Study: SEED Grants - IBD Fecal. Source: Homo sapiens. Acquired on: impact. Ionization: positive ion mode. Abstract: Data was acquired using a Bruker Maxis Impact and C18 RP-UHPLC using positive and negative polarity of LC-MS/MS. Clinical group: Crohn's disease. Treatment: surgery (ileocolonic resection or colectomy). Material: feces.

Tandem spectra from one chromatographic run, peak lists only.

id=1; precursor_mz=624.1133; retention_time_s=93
m/z (Th),Rel. Int.
331.953,1.0
393.971,2.2
413.977,1.5
415.973,1.4
455.987,2.0
475.994,2.4
477.990,4.0
540.006,10.6
541.006,1.2
558.017,3.6
622.029,100.0
//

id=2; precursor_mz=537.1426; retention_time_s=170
m/z (Th),Rel. Int.
187.009,4.7
205.017,43.0
206.021,2.7
223.029,82.3
224.037,6.3
241.038,100.0
242.041,10.4
259.049,14.5
260.051,3.7
371.080,34.3
372.083,6.8
389.092,27.9
390.094,5.1
//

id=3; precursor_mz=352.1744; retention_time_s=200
m/z (Th),Rel. Int.
120.081,22.6
145.020,7.5
163.030,8.5
167.064,8.1
188.070,10.8
189.046,5.3
189.075,7.0
207.056,8.9
211.089,6.1
233.071,10.1
233.103,7.0
237.057,4.8
242.104,5.8
251.084,12.7
263.078,9.6
264.122,9.2
277.099,6.7
286.134,6.4
307.106,15.6
330.164,32.3
330.661,4.5
352.175,100.0
//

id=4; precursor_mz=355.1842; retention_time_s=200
m/z (Th),Rel. Int.
330.664,23.6
352.176,30.0
352.677,100.0
353.175,33.3
353.673,17.2
//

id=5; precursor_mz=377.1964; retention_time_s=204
m/z (Th),Rel. Int.
120.080,40.7
163.027,17.7
172.116,20.6
181.037,14.9
188.071,11.0
211.091,11.3
217.135,13.0
219.054,13.3
233.162,12.3
251.080,14.8
263.079,14.0
273.131,10.6
277.097,17.0
305.157,18.2
330.665,12.6
349.186,18.4
352.676,37.0
374.192,44.6
374.690,100.0
375.189,34.5
377.198,77.6
//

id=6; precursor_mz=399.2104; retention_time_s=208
m/z (Th),Rel. Int.
89.059,7.6
154.059,4.1
163.028,9.4
189.044,5.2
207.055,21.0
233.074,8.2
237.067,5.2
251.082,8.9
261.127,5.0
263.081,4.3
264.122,7.6
277.095,7.3
277.132,8.6
305.158,9.2
317.158,7.1
349.183,13.8
351.129,4.8
352.183,6.6
352.675,5.2
361.184,14.9
374.186,10.3
374.691,15.8
375.194,5.0
393.210,22.5
396.202,35.4
396.704,84.3
397.205,19.6
399.211,100.0
//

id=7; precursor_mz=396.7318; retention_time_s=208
m/z (Th),Rel. Int.
89.060,24.6
133.086,23.4
161.063,17.3
163.029,23.3
167.065,18.2
189.044,22.0
207.054,24.4
251.081,46.0
261.132,18.4
263.080,30.5
264.120,19.9
271.123,37.7
272.125,16.3
277.096,45.5
299.145,18.8
305.155,32.7
307.107,25.3
308.146,15.0
317.158,21.4
331.170,14.5
349.182,29.2
352.173,31.6
361.184,34.1
374.189,100.0
374.695,17.8
375.192,23.0
393.212,41.5
395.155,19.8
//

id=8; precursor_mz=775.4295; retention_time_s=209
m/z (Th),Rel. Int.
133.085,1.3
775.429,100.0
//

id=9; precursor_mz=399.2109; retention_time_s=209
m/z (Th),Rel. Int.
89.058,15.8
120.082,16.7
133.972,25.6
393.206,22.5
396.199,33.1
396.704,50.2
399.210,100.0
//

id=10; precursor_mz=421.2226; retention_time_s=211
m/z (Th),Rel. Int.
89.060,5.8
163.025,4.0
180.102,6.0
189.046,4.4
207.054,7.5
211.092,3.7
233.070,6.3
251.080,8.3
261.133,3.7
263.084,4.9
277.095,8.2
277.128,3.7
294.162,4.5
305.157,10.8
307.105,5.2
317.158,4.5
349.183,12.1
361.183,8.6
374.189,4.6
393.211,12.1
396.205,16.7
396.705,6.3
405.212,13.0
418.215,66.4
418.716,58.8
419.216,15.0
419.721,6.1
421.223,100.0
//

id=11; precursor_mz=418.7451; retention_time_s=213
m/z (Th),Rel. Int.
89.058,13.3
121.028,13.6
133.084,15.2
165.056,100.0
205.093,8.3
207.063,47.1
208.068,17.0
211.082,8.3
239.071,14.5
251.092,42.8
271.099,17.4
289.101,10.7
305.157,8.8
321.125,10.7
349.183,12.2
352.174,13.0
357.135,53.4
358.136,18.6
393.207,22.2
396.202,28.3
396.705,9.9
405.214,12.3
//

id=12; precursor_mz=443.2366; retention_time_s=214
m/z (Th),Rel. Int.
89.060,3.1
133.085,4.0
183.074,2.3
207.052,3.8
217.108,3.0
233.070,2.3
251.082,3.5
261.131,2.9
263.084,1.9
277.096,2.9
305.158,7.1
317.157,3.6
349.184,12.6
351.133,2.3
361.183,5.9
393.211,9.3
396.200,2.0
405.212,7.0
406.214,2.0
418.215,14.2
418.712,7.2
419.216,3.6
437.235,8.9
440.228,55.3
440.729,45.8
441.231,14.3
441.732,3.3
443.236,100.0
//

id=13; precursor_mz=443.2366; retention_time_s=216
m/z (Th),Rel. Int.
89.060,3.4
133.087,4.5
177.115,3.8
189.046,3.5
207.058,5.4
233.069,3.2
251.083,6.3
261.130,3.9
263.081,4.6
277.093,3.1
305.158,6.1
317.155,7.1
321.120,4.1
349.180,10.7
361.186,7.8
393.209,8.3
396.204,3.0
405.208,10.7
406.217,3.2
418.214,8.2
418.718,3.7
419.223,4.1
437.237,9.7
440.227,41.8
440.729,40.6
441.230,11.7
441.734,3.3
443.236,100.0
//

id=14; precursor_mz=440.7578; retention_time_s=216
m/z (Th),Rel. Int.
89.059,56.7
120.081,63.6
133.087,87.6
159.096,29.9
251.080,34.4
265.089,72.8
305.161,43.3
349.181,68.0
361.186,60.8
393.209,51.2
405.209,100.0
418.216,77.0
418.719,58.8
437.237,44.7
438.241,27.1
439.186,79.0
//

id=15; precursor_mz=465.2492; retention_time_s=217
m/z (Th),Rel. Int.
89.061,1.6
133.086,3.4
144.076,1.9
207.054,3.7
217.106,1.6
233.070,2.4
251.080,2.5
261.132,2.8
277.093,2.5
305.157,4.6
317.157,2.9
349.184,8.2
361.183,3.9
365.188,1.8
375.203,1.6
393.211,7.9
394.214,1.8
405.209,6.1
437.236,7.5
438.238,2.2
440.225,9.6
440.727,4.9
449.236,6.7
462.241,55.9
462.742,39.1
463.242,13.8
463.745,2.6
465.249,100.0
//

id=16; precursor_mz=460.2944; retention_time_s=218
m/z (Th),Rel. Int.
89.061,45.5
124.073,13.7
133.086,62.8
177.113,26.7
180.101,27.1
207.053,25.0
217.107,12.9
233.077,13.2
251.081,46.2
261.140,13.4
277.098,13.4
299.143,14.6
305.157,46.6
317.163,19.8
321.125,13.8
349.184,56.6
361.183,33.2
365.155,18.3
375.198,13.8
393.207,56.2
394.215,13.0
405.212,59.3
418.211,31.1
437.235,78.4
439.187,14.6
440.229,100.0
440.728,51.0
449.238,58.4
//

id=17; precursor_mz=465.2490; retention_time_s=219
m/z (Th),Rel. Int.
89.060,5.5
133.085,4.8
177.113,2.8
183.077,1.9
189.079,2.1
207.055,3.7
233.068,3.8
251.080,5.3
261.127,1.9
277.097,2.3
305.157,6.1
307.107,2.5
317.157,3.7
321.124,2.3
349.182,6.8
361.184,3.4
393.207,10.6
394.213,2.6
405.210,5.8
437.236,8.0
440.227,7.9
440.727,3.9
449.236,4.5
462.239,38.7
462.743,32.2
463.244,12.7
463.742,4.2
465.249,100.0
//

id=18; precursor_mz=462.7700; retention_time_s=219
m/z (Th),Rel. Int.
89.060,71.0
101.062,34.1
133.086,100.0
145.086,29.0
177.111,31.6
180.101,36.9
181.040,40.2
233.067,34.1
251.080,54.9
261.135,33.3
277.094,32.3
305.158,40.5
321.157,30.8
349.182,76.7
375.200,29.0
393.210,68.8
405.208,49.1
437.230,64.5
440.229,49.1
440.728,53.1
449.237,58.1
//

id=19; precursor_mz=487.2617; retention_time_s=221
m/z (Th),Rel. Int.
89.060,2.9
133.087,3.5
144.077,1.2
177.110,1.5
207.054,1.8
233.065,2.0
251.080,1.8
261.131,1.9
277.097,2.1
305.157,3.4
349.185,3.4
361.184,2.5
365.147,1.2
393.210,8.1
394.213,1.2
405.206,4.7
437.238,7.0
438.236,1.5
449.238,4.9
462.241,6.0
462.743,3.9
463.242,1.4
481.268,5.3
484.253,42.7
484.755,27.2
485.257,12.6
485.759,2.4
487.262,100.0
//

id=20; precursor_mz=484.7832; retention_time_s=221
m/z (Th),Rel. Int.
89.060,72.4
133.087,99.3
166.088,18.7
177.109,28.8
207.053,39.6
233.069,39.6
251.080,34.3
261.131,52.4
277.090,18.7
305.156,64.5
306.164,20.3
317.160,18.5
321.124,23.5
349.184,85.1
361.184,47.0
375.199,22.6
393.212,96.4
394.212,29.9
405.210,80.6
437.235,95.5
449.240,66.6
450.246,29.7
462.244,100.0
462.746,30.6
463.244,24.6
481.265,85.1
//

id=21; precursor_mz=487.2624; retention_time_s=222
m/z (Th),Rel. Int.
89.062,3.7
110.073,2.7
133.087,5.3
156.077,2.5
233.069,2.6
277.098,1.9
305.158,5.1
317.150,2.3
349.185,5.1
361.181,3.4
393.210,7.5
405.209,3.9
420.280,2.0
437.236,9.5
438.298,2.3
439.303,2.0
440.228,1.9
449.241,4.5
462.240,3.1
462.743,3.4
481.259,3.6
484.254,42.1
484.297,14.4
484.758,23.2
485.256,11.8
485.300,3.7
485.756,2.5
487.264,100.0
//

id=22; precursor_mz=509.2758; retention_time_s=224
m/z (Th),Rel. Int.
89.059,3.1
133.087,2.8
144.078,1.2
177.111,1.2
207.056,1.4
251.083,1.4
261.131,1.4
277.100,1.4
305.159,2.1
317.154,1.3
349.183,3.6
361.183,1.9
393.209,2.9
394.210,1.6
405.209,2.6
437.234,5.4
449.236,3.3
481.264,4.2
482.263,1.3
484.255,2.2
484.754,2.1
493.264,3.2
494.258,1.2
506.266,27.6
506.767,22.3
507.270,9.0
507.771,1.4
509.275,100.0
//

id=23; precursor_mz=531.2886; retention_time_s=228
m/z (Th),Rel. Int.
89.060,3.7
133.084,1.7
144.079,1.3
177.110,1.9
180.099,1.3
207.054,1.2
251.082,1.5
305.159,1.9
349.182,2.4
361.182,2.9
393.207,2.4
437.234,7.7
449.231,1.8
481.265,3.9
482.267,2.1
493.268,1.7
506.263,1.7
506.765,1.1
507.269,1.1
525.294,2.2
528.279,22.5
528.782,13.9
529.279,5.8
529.780,1.6
531.288,100.0
//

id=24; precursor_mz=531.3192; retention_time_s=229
m/z (Th),Rel. Int.
89.060,93.4
124.080,9.6
131.068,15.4
133.085,100.0
134.089,13.6
145.087,26.3
177.113,40.7
349.186,12.1
393.209,15.8
437.235,19.2
481.266,13.8
493.262,14.0
525.288,14.6
528.276,60.3
528.783,55.4
529.282,32.9
//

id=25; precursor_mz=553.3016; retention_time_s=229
m/z (Th),Rel. Int.
89.060,2.3
120.081,0.9
133.085,1.8
144.079,0.9
145.079,0.7
166.093,0.7
261.131,0.9
305.160,2.0
349.187,2.3
361.186,0.9
393.209,3.0
405.210,1.2
437.236,3.0
438.237,0.9
449.236,1.6
481.262,3.1
482.265,1.1
493.264,2.4
525.287,2.8
526.291,0.9
528.276,1.9
537.289,1.9
538.297,1.0
550.293,20.6
550.796,14.2
551.295,6.5
551.796,1.9
553.301,100.0
//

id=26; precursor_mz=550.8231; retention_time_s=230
m/z (Th),Rel. Int.
89.059,71.2
120.080,18.4
133.087,100.0
177.115,31.0
261.134,26.1
305.161,27.0
349.183,25.0
361.190,18.1
393.212,51.8
405.208,33.2
437.238,67.7
438.242,18.8
449.234,44.5
481.263,84.7
482.264,31.2
493.260,50.5
494.262,20.1
506.265,17.5
525.290,43.1
526.294,18.6
528.283,30.8
537.289,48.2
//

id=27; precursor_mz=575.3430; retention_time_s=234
m/z (Th),Rel. Int.
89.059,69.0
120.084,15.5
133.086,100.0
134.091,20.8
145.085,32.6
177.113,28.2
572.304,57.7
572.811,27.8
//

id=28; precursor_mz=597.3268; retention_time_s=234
m/z (Th),Rel. Int.
133.086,3.4
136.079,1.5
144.078,1.7
180.102,1.3
215.141,2.1
349.190,1.5
389.203,1.3
393.207,2.4
437.235,2.6
481.264,2.3
525.283,1.8
537.285,1.5
569.316,2.9
572.808,1.4
581.299,1.8
594.317,17.6
594.820,11.6
595.325,9.8
597.327,100.0
//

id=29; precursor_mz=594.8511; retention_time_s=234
m/z (Th),Rel. Int.
89.060,50.2
133.084,100.0
177.113,39.9
261.135,27.3
349.178,30.7
393.205,29.7
437.237,54.3
481.263,37.5
493.263,29.0
525.294,63.1
537.278,29.0
569.315,27.6
581.309,27.3
//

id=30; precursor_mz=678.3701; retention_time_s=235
m/z (Th),Rel. Int.
89.061,8.1
133.086,20.3
177.111,6.3
430.197,9.6
675.365,33.7
675.859,23.0
676.362,12.7
678.371,100.0
//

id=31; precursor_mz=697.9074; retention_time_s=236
m/z (Th),Rel. Int.
120.079,41.6
133.088,100.0
177.110,44.7
245.129,46.3
261.128,68.4
393.204,46.3
//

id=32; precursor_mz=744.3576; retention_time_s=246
m/z (Th),Rel. Int.
124.072,2.7
138.092,2.6
180.102,100.0
181.107,9.7
237.135,2.7
301.157,3.4
303.171,76.7
304.175,11.9
317.113,14.5
318.115,3.2
442.197,8.4
//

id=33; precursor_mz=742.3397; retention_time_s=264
m/z (Th),Rel. Int.
148.076,6.8
180.104,3.0
273.154,8.0
301.166,3.8
327.099,9.8
328.100,4.2
452.177,9.3
492.183,2.9
494.195,41.9
495.200,23.2
496.204,10.2
545.239,7.7
600.249,4.4
601.264,4.7
617.265,11.0
618.267,12.1
724.332,4.3
742.345,100.0
//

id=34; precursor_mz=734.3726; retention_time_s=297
m/z (Th),Rel. Int.
180.101,9.0
303.173,5.3
305.107,25.3
307.122,65.4
308.125,12.7
309.120,4.2
430.191,15.8
432.209,100.0
433.211,30.3
434.209,8.5
609.271,5.1
//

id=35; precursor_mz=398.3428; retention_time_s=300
m/z (Th),Rel. Int.
133.973,1.9
398.343,100.0
//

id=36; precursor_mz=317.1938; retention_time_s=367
m/z (Th),Rel. Int.
86.097,3.6
112.076,16.0
113.078,2.6
135.044,100.0
136.048,10.7
149.058,5.3
154.124,3.4
159.080,3.5
168.137,4.6
183.082,2.6
187.079,4.6
189.091,3.3
194.156,7.8
201.092,2.3
213.090,4.9
225.046,3.3
317.197,3.1
//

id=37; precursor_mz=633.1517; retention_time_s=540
m/z (Th),Rel. Int.
223.060,7.4
357.070,4.7
361.031,5.7
633.150,100.0
//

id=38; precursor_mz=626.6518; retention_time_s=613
m/z (Th),Rel. Int.
190.904,8.6
247.930,1.9
292.944,1.7
331.950,2.3
352.948,2.4
374.966,2.3
393.973,4.8
394.973,3.6
395.980,2.5
414.978,2.9
456.993,3.9
457.989,3.8
477.003,4.3
477.990,2.7
478.026,2.5
478.993,5.7
540.010,2.4
541.008,16.4
542.010,7.7
558.019,1.9
559.017,5.2
560.020,2.6
622.031,4.9
623.032,100.0
624.033,67.5
625.040,12.7
//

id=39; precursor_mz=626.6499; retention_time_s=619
m/z (Th),Rel. Int.
190.903,5.1
245.934,1.8
331.950,2.6
332.953,2.0
393.973,4.6
394.976,4.8
413.974,1.7
414.974,2.9
456.991,2.6
475.993,2.7
476.996,3.9
477.993,5.7
478.996,4.2
497.016,1.6
539.998,4.8
541.007,15.0
542.009,6.8
558.019,2.1
559.023,6.4
560.020,2.7
622.028,4.8
623.031,100.0
624.033,72.9
625.039,9.5
//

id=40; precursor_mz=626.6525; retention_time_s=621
m/z (Th),Rel. Int.
190.903,7.5
289.944,2.4
290.933,2.4
291.939,2.4
331.953,3.0
351.954,2.0
353.941,2.1
371.971,1.6
393.967,5.2
394.977,2.8
413.984,2.1
415.979,3.8
416.985,1.9
456.993,2.5
457.991,2.2
477.000,3.0
477.990,4.0
478.987,5.8
479.996,3.9
540.002,3.9
541.010,9.6
542.010,11.1
559.017,6.4
560.021,4.6
622.032,4.1
623.033,100.0
624.033,77.7
625.032,5.4
//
